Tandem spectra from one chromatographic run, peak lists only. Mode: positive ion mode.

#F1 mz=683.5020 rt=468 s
**dominant** 353.265
**intermediate** 351.245 / 354.269
**minor** 243.920 / 249.145 / 250.152 / 302.305 / 344.118 / 352.261 / 353.324 / 515.400 / 515.906 / 528.719 / 624.562

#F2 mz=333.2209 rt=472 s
**dominant** 97.103 / 239.239 / 240.236 / 272.183 / 281.902 / 292.227 / 297.270 / 311.198 / 313.273 / 314.288 / 315.265 / 329.205 / 331.223 / 331.262

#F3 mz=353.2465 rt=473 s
**dominant** 221.114 / 351.251
**intermediate** 161.103 / 163.126 / 180.107 / 222.119 / 235.133 / 240.134 / 249.148 / 273.142 / 311.162 / 331.301 / 333.244 / 351.126

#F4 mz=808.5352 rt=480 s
**dominant** 146.983 / 180.176 / 226.951 / 235.157 / 289.227 / 399.178 / 603.529 / 625.518 / 749.501 / 763.996 / 766.446 / 805.503 / 805.553 / 806.513

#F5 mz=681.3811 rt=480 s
**dominant** 109.063 / 139.120 / 241.137 / 313.271 / 352.186 / 353.273 / 370.129 / 425.182 / 498.309 / 505.422 / 519.365 / 567.741 / 625.522 / 657.320

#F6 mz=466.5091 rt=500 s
**dominant** 215.159 / 240.081 / 241.066 / 242.102 / 284.055 / 334.164 / 339.192 / 364.682 / 371.295 / 393.215 / 402.222 / 408.783 / 411.241 / 464.285

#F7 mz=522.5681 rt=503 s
**dominant** 190.133 / 226.958 / 299.047 / 363.668 / 381.185 / 399.918 / 405.678 / 425.813 / 436.279 / 491.206 / 499.009 / 503.375 / 507.510 / 511.224

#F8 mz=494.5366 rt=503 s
**dominant** 162.935 / 182.081 / 222.196 / 223.152 / 247.054 / 285.112 / 288.921 / 312.328 / 371.103 / 373.211 / 421.683 / 450.304 / 465.375 / 477.205

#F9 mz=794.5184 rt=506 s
**dominant** 120.967 / 178.025 / 196.032 / 226.956 / 472.261 / 553.247 / 617.551 / 631.200 / 639.521 / 640.538 / 650.065 / 683.826 / 713.814 / 777.439

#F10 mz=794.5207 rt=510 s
**dominant** 120.968 / 162.103 / 178.025 / 226.950 / 400.897 / 455.259 / 588.258 / 617.545 / 618.551 / 637.445 / 707.733 / 716.246 / 737.506 / 787.605

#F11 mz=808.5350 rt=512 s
**dominant** 146.981 / 467.256 / 603.533 / 604.533 / 749.510 / 805.511
**intermediate** 95.088 / 626.523 / 627.535 / 753.739 / 786.863 / 796.012 / 806.080 / 806.506

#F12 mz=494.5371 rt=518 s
**dominant** 224.096 / 248.123 / 252.107 / 263.128 / 265.260 / 271.317 / 288.922 / 313.219 / 338.822 / 351.699 / 428.219 / 442.458 / 490.809 / 492.407

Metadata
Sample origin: Cyanobacteria
Instrument: maXis
Preparation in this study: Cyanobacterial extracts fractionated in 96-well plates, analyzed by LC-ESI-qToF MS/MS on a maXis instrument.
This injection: method: LC-ESI-qToF MS/MS, maXis
Dataset: Cyanobacteria
